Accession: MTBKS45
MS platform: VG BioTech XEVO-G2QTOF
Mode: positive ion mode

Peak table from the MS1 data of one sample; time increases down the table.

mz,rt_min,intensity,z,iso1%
114.017,9.78,3.3e2,-,-
182.964,9.79,6.2e2,-,-
171.150,9.79,4.1e2,-,-
235.168,9.79,3.9e2,-,-
256.919,9.79,3.4e2,-,-
91.506,9.80,6.9e2,-,-
186.956,9.80,5.0e2,-,-
235.171,9.81,3.7e2,-,-
90.501,9.81,5.4e2,-,-
201.976,9.82,3.7e2,-,-
110.521,9.82,3.4e2,-,-
182.963,9.82,5.8e2,-,-
182.987,9.83,3.6e2,-,-
132.529,9.83,3.1e2,-,-
89.507,9.83,6.4e2,-,-
171.150,9.84,3.2e2,-,-
286.908,9.84,3.1e2,-,-
186.986,9.85,5.3e2,-,-
243.886,9.85,4.0e2,-,-
91.499,9.85,3.2e2,-,-
140.993,9.85,3.5e2,-,-
286.912,9.85,3.1e2,-,-
284.910,9.85,5.0e2,-,-
186.957,9.86,5.1e2,-,-
99.514,9.86,4.8e2,-,-
114.017,9.86,3.2e2,-,-
284.913,9.87,5.2e2,-,-
141.986,9.89,5.6e2,-,-
156.992,9.89,3.7e2,-,-
182.961,9.90,4.3e2,-,-
284.911,9.91,6.3e2,1,25
171.149,9.91,3.7e2,-,-
174.954,9.91,3.2e2,-,-
142.992,9.92,3.5e2,-,-
131.534,9.93,4.5e2,-,-
241.885,9.94,3.1e2,-,-
195.995,9.94,3.6e2,-,-
256.916,9.94,3.3e2,-,-
141.958,9.95,4.3e2,-,-
243.885,9.95,3.1e2,-,-
186.957,9.96,6.1e2,-,-
284.914,9.96,6.1e2,-,-
90.500,9.97,6.2e2,-,-
91.506,9.97,5.9e2,-,-
137.965,9.98,3.8e2,-,-
165.983,9.99,3.2e2,-,-
89.504,9.99,5.6e2,-,-
256.918,9.99,3.7e2,-,-
142.992,9.99,3.2e2,-,-
243.886,10.00,4.2e2,-,-
201.978,10.01,3.7e2,-,-
182.963,10.01,5.7e2,1,18
99.514,10.01,5.5e2,-,-
160.985,10.02,4.6e2,-,-
144.985,10.02,3.2e2,-,-
165.984,10.03,3.4e2,-,-
243.882,10.03,3.7e2,-,-
143.960,10.03,4.2e2,-,-
243.886,10.03,3.4e2,-,-
256.917,10.04,5.1e2,-,-
142.991,10.04,4.1e2,-,-
91.007,10.04,3.6e2,-,-
178.993,10.04,4.8e2,-,-
144.983,10.04,3.8e2,-,-
143.958,10.04,4.0e2,-,-
89.505,10.05,6.3e2,-,-
99.513,10.05,5.3e2,-,-
141.960,10.05,4.2e2,-,-
109.523,10.05,3.3e2,-,-
114.017,10.05,3.2e2,-,-
284.911,10.05,5.7e2,-,-
91.502,10.05,5.5e2,-,-
90.498,10.05,4.6e2,-,-
142.988,10.05,3.5e2,-,-
132.532,10.05,3.3e2,-,-
91.497,10.06,4.9e2,-,-
229.143,10.06,3.2e2,-,-
575.514,10.06,3.6e2,-,-
286.908,10.07,3.2e2,-,-
142.992,10.08,3.7e2,-,-
171.145,10.08,3.6e2,-,-
223.989,10.08,7.3e2,-,-
109.522,10.09,3.6e2,-,-
89.511,10.09,3.5e2,-,-
284.913,10.09,7.0e2,-,-
575.507,10.09,3.6e2,-,-
436.290,10.09,3.5e2,-,-
141.959,10.09,3.2e2,-,-
178.993,10.09,3.7e2,-,-
186.959,10.09,4.9e2,-,-
436.284,10.09,3.3e2,-,-
143.961,10.10,4.3e2,-,-
140.993,10.10,6.6e2,-,-
131.532,10.11,6.6e2,-,-
575.502,10.11,3.2e2,-,-
90.494,10.11,3.2e2,-,-
201.976,10.11,3.5e2,-,-
126.974,10.11,3.3e2,-,-
156.994,10.11,3.1e2,-,-
115.966,10.11,3.1e2,-,-
297.145,10.12,5.0e2,-,-
286.913,10.12,3.7e2,-,-
575.509,10.12,3.7e2,-,-
297.150,10.13,5.3e2,-,-
186.957,10.13,4.8e2,-,-
100.511,10.13,3.4e2,-,-
102.128,10.13,7.2e2,-,-
171.151,10.13,4.1e2,-,-
498.342,10.13,4.0e2,-,-
160.985,10.13,3.6e2,-,-
90.499,10.14,5.5e2,-,-
182.986,10.14,4.2e2,-,-
277.181,10.14,7.0e2,-,-
223.988,10.14,5.5e2,-,-
156.991,10.14,4.9e2,-,-
153.959,10.14,3.2e2,-,-
98.512,10.14,3.2e2,-,-
203.108,10.15,3.2e2,-,-
277.177,10.15,6.2e2,-,-
154.967,10.16,3.1e2,-,-
575.505,10.16,4.7e2,-,-
186.954,10.17,3.2e2,-,-
137.965,10.17,3.9e2,-,-
186.957,10.18,5.1e2,-,-
110.521,10.18,3.5e2,-,-
182.983,10.18,4.4e2,-,-
90.498,10.18,3.2e2,-,-
171.150,10.18,4.5e2,-,-
174.957,10.18,3.6e2,-,-
91.010,10.18,3.1e2,-,-
243.887,10.18,3.1e2,-,-
185.988,10.19,3.1e2,-,-
174.955,10.19,4.0e2,-,-
131.538,10.19,3.4e2,-,-
142.991,10.19,4.3e2,-,-
102.131,10.21,5.2e2,-,-
100.511,10.21,3.2e2,-,-
203.130,10.21,4.2e2,-,-
101.061,10.22,7.3e2,-,-
300.079,10.22,5.8e2,-,-
195.994,10.22,4.5e2,-,-
260.195,10.23,5.0e2,-,-
243.885,10.23,3.1e2,-,-
89.508,10.24,4.9e2,-,-
142.990,10.24,3.6e2,-,-
90.497,10.24,3.8e2,-,-
91.500,10.25,3.7e2,-,-
153.960,10.26,3.1e2,-,-
176.955,10.26,3.3e2,-,-
201.975,10.26,4.6e2,-,-
178.990,10.27,3.6e2,-,-
154.967,10.27,3.4e2,-,-
114.016,10.27,3.8e2,-,-
110.522,10.27,3.6e2,-,-
243.885,10.27,3.8e2,-,-
137.965,10.28,3.2e2,-,-
284.912,10.28,7.3e2,-,-
144.985,10.28,5.1e2,-,-
186.956,10.28,4.7e2,-,-
99.513,10.29,5.2e2,-,-
141.960,10.29,3.4e2,-,-
174.957,10.29,3.9e2,-,-
154.992,10.29,3.5e2,-,-
243.885,10.29,3.5e2,-,-
100.511,10.30,3.5e2,-,-
158.988,10.30,3.2e2,-,-
195.993,10.30,4.1e2,-,-
176.954,10.30,3.1e2,-,-
142.992,10.30,3.1e2,-,-
156.993,10.30,4.0e2,-,-
137.966,10.30,3.3e2,-,-
171.147,10.30,3.9e2,-,-
126.973,10.30,3.3e2,-,-
256.915,10.30,3.2e2,-,-
90.499,10.31,6.5e2,-,-
142.988,10.31,3.3e2,-,-
178.992,10.31,5.3e2,-,-
182.987,10.31,5.3e2,-,-
575.499,10.31,4.7e2,-,-
256.920,10.31,3.4e2,-,-
99.514,10.32,5.6e2,-,-
171.150,10.32,4.2e2,-,-
201.975,10.32,3.2e2,-,-
286.909,10.32,3.4e2,-,-
186.961,10.33,3.7e2,-,-
137.963,10.33,3.4e2,-,-
153.960,10.34,3.6e2,-,-
132.535,10.34,3.9e2,-,-
577.513,10.34,3.5e2,-,-
195.993,10.34,4.5e2,-,-
90.496,10.34,3.5e2,-,-
301.142,10.34,5.3e2,-,-
276.055,10.34,4.7e2,-,-
110.522,10.35,3.2e2,-,-
89.509,10.36,4.5e2,-,-
114.018,10.36,4.1e2,-,-
195.995,10.36,5.8e2,-,-
219.989,10.36,3.4e2,-,-
185.989,10.37,3.1e2,-,-
174.957,10.38,4.7e2,-,-
